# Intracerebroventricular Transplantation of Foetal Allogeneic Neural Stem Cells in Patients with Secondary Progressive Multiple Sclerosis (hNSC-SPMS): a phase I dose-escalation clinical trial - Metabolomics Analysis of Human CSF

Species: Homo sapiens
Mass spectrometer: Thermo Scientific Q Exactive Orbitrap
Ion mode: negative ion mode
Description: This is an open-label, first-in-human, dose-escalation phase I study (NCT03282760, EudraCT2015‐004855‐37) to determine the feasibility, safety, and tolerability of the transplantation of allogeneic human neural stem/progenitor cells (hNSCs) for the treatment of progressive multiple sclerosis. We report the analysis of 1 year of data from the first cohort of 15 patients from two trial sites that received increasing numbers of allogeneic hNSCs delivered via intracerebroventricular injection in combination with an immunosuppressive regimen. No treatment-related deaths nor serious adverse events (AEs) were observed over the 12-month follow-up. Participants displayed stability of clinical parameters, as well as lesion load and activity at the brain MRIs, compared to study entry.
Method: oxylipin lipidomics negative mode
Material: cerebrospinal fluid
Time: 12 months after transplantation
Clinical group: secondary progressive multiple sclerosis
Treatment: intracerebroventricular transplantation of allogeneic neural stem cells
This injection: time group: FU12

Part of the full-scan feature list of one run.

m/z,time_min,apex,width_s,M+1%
155.9019,1.45,2.1e4,12,-
136.8934,1.46,3.8e4,8,-
144.9583,1.46,4.3e4,71,-
193.0977,1.46,4.2e4,68,-
114.0741,1.46,2.1e4,27,-
153.1024,1.47,7.5e4,68,-
291.8847,1.47,3.1e4,10,-
182.9207,1.47,2.0e4,15,-
315.9487,1.48,8.0e4,6,-
239.1400,1.48,2.4e4,12,-
137.0710,1.48,2.0e5,73,-
329.9534,1.48,1.3e5,6,-
355.9691,1.48,3.9e4,7,-
139.0866,1.48,2.6e4,65,-
224.1402,1.48,2.0e4,8,-
311.9429,1.49,1.5e5,6,-
411.9588,1.49,1.5e5,6,19
140.0706,1.49,1.1e5,104,-
479.9703,1.49,5.2e4,5,-
192.1137,1.49,4.3e4,66,-
255.9528,1.49,3.8e4,7,-
207.1135,1.49,3.7e4,66,-
223.1085,1.49,2.5e4,41,-
266.1513,1.49,2.4e4,17,-
252.1355,1.49,2.4e4,36,-
180.1135,1.49,2.4e4,32,-
303.9112,1.49,2.1e4,3,-
451.9237,1.49,2.1e4,2,-
150.9878,1.49,2.1e4,6,-
126.0549,1.50,1.4e5,75,-
155.0817,1.50,1.3e5,66,-
167.0193,1.50,1.2e5,7,-
300.9996,1.50,5.9e4,6,-
146.0238,1.50,5.5e4,8,-
301.9139,1.50,4.8e4,7,-
284.9556,1.50,3.9e4,6,-
152.0707,1.50,3.0e4,72,-
447.9179,1.50,2.4e4,3,-
275.0008,1.50,2.3e4,4,-
214.0246,1.50,2.3e4,4,-
257.1759,1.50,2.0e4,10,-
213.0253,1.50,2.4e5,6,-
312.9509,1.50,1.7e5,6,14
357.9485,1.50,7.0e4,7,-
302.9958,1.50,5.4e4,6,-
328.9949,1.50,3.8e4,6,-
283.9479,1.50,3.1e4,6,-
172.0971,1.50,2.6e4,28,-
170.0815,1.50,2.6e4,35,-
237.1357,1.50,2.2e4,8,-
236.1404,1.51,4.6e4,68,-
403.9721,1.51,4.1e4,6,-
232.1090,1.51,3.3e4,60,-
225.1242,1.51,3.2e4,62,-
302.9220,1.51,2.7e4,6,-
469.9413,1.51,2.7e4,3,-
250.1561,1.51,2.3e4,23,-
347.9196,1.52,2.6e4,6,-
205.0978,1.52,2.6e4,55,-
286.9698,1.54,2.2e4,20,-
197.0926,1.56,5.2e4,67,-
138.0550,1.56,1.2e5,64,-
181.0975,1.56,7.2e4,70,-
150.0551,1.56,2.8e4,78,-
116.0341,1.56,2.3e4,28,-
209.0928,1.57,3.0e4,61,-
150.0119,1.57,2.0e4,6,-
167.0818,1.58,1.0e5,63,-
208.1087,1.58,7.8e4,62,-
183.1132,1.58,5.6e4,68,-
132.0444,1.58,2.5e4,53,-
174.8865,1.58,2.1e4,2,-
257.1042,1.58,2.0e4,7,-
234.1247,1.58,3.4e4,64,-
250.1197,1.58,2.5e4,23,-
256.1303,1.58,2.4e4,42,-
258.1360,1.58,2.1e4,5,-
159.8929,1.59,6.9e4,149,-
286.9697,1.59,2.2e4,9,-
191.0820,1.60,3.6e4,63,-
265.1308,1.60,2.0e4,4,-
185.0423,1.60,2.0e4,3,-
241.1193,1.60,3.6e4,62,-
206.0931,1.61,9.6e4,62,-
202.1080,1.61,2.6e4,62,-
200.9486,1.61,2.6e4,15,-
155.9019,1.61,2.2e4,12,-
258.9160,1.61,2.0e4,11,-
196.8941,1.62,3.5e4,77,-
127.8691,1.62,3.0e4,17,-
585.9811,1.62,2.1e4,6,-
149.0710,1.62,1.5e5,68,-
146.9224,1.62,9.3e4,47,-
136.8933,1.62,4.0e4,4,-
183.9122,1.62,3.1e4,42,-
112.9980,1.62,2.6e4,95,-
167.0455,1.62,2.2e4,10,-
112.0391,1.63,6.4e4,95,-
195.0770,1.63,3.4e4,64,-
122.0599,1.63,2.5e4,60,-
195.0882,1.63,2.3e4,25,-
143.0815,1.64,3.5e4,58,-
187.9411,1.64,2.4e4,14,-
264.1355,1.64,2.1e4,8,-
152.0819,1.64,4.2e4,63,-
137.0457,1.64,2.6e4,24,-
160.8918,1.65,7.1e4,149,-
136.8934,1.65,4.0e4,6,-
251.1150,1.65,2.9e4,33,-
149.0347,1.65,2.7e4,39,-
229.0685,1.65,2.7e4,26,-
122.0236,1.65,2.4e4,29,-
365.8882,1.65,2.3e4,20,-
154.0500,1.66,3.1e4,77,-
257.9136,1.66,2.3e4,19,-
239.9030,1.66,4.8e4,59,-
310.8546,1.66,3.3e4,30,-
198.9358,1.66,2.6e4,25,-
281.9501,1.66,2.5e4,36,-
202.9644,1.66,2.5e4,15,-
200.0825,1.66,2.3e4,22,-
204.9655,1.66,2.1e4,11,-
326.9033,1.66,2.1e4,2,-
119.0336,1.67,6.7e4,19,-
171.0767,1.67,4.0e4,56,-
129.0658,1.67,3.7e4,56,-
212.1038,1.67,3.1e4,54,-
197.9019,1.67,2.2e4,13,-
194.0929,1.68,1.2e5,60,-
153.0660,1.68,9.8e4,67,-
182.0928,1.68,8.2e4,64,-
168.0770,1.68,6.7e4,66,-
183.0768,1.68,6.6e4,64,-
179.0819,1.68,6.5e4,67,-
196.1086,1.68,6.3e4,63,-
124.0392,1.68,6.0e4,66,-
233.1043,1.68,5.4e4,63,-
168.1134,1.68,5.3e4,62,-
170.0927,1.68,4.5e4,61,-
198.0880,1.68,4.4e4,62,-
156.0657,1.68,3.5e4,60,-
223.1197,1.68,3.3e4,57,-
190.0616,1.68,2.8e4,30,-
307.8560,1.68,2.7e4,23,-
181.0612,1.68,2.5e4,17,-
263.1152,1.68,2.5e4,19,-
263.1516,1.68,2.1e4,13,-
199.1083,1.68,2.1e4,24,-
187.0064,1.68,2.3e5,12,-
169.0974,1.68,6.6e4,69,-
161.8932,1.68,4.4e4,73,-
177.0662,1.68,3.9e4,65,-
237.0992,1.68,2.6e4,30,-
155.8924,1.68,2.0e4,34,-
123.9453,1.69,2.3e4,14,-
253.9551,1.70,5.7e4,65,-
207.9307,1.70,1.3e5,61,-
229.1442,1.70,2.1e4,11,-
136.0393,1.71,2.8e4,77,-
176.0459,1.71,2.5e4,22,-
147.0554,1.71,7.9e4,68,-
224.1038,1.71,3.6e4,58,-
218.0932,1.71,3.6e4,62,-
185.0925,1.71,3.2e4,58,-
172.0509,1.71,2.9e4,28,-
238.1197,1.71,2.5e4,50,-
246.0998,1.71,2.0e4,11,-
141.0659,1.72,9.1e4,70,-
151.0391,1.72,3.8e4,12,-
236.1040,1.73,4.0e4,62,-
158.0351,1.73,2.7e4,24,-
297.2438,1.73,2.3e4,32,-
246.1249,1.73,2.0e4,5,-
165.0660,1.73,9.5e4,65,-
136.0157,1.73,2.6e4,8,-
131.0604,1.74,4.4e4,69,-
210.0881,1.74,3.7e4,58,-
160.0871,1.74,2.4e4,30,-
141.0295,1.75,2.7e4,51,-
213.1130,1.75,2.0e4,7,-
215.1286,1.75,2.0e4,4,-
235.9444,1.75,1.0e5,70,-
157.0610,1.75,3.9e4,64,-
204.0774,1.75,3.7e4,64,-
205.0726,1.75,3.4e4,29,-
163.0505,1.75,2.6e4,27,-
309.8566,1.75,2.1e4,15,-
181.0720,1.75,2.1e4,14,-
596.0102,1.75,2.1e4,4,-
192.0773,1.76,6.4e4,65,-
221.1041,1.76,6.1e4,62,-
122.0712,1.76,2.8e4,60,-
391.0734,1.76,2.0e4,4,-
220.1089,1.77,6.6e4,62,-
151.0616,1.77,2.9e4,28,-
249.1357,1.77,3.4e4,61,-
248.1405,1.77,3.3e4,66,-
123.0552,1.78,2.3e5,73,-
121.0588,1.79,2.4e4,26,-
297.9009,1.79,2.3e4,16,-
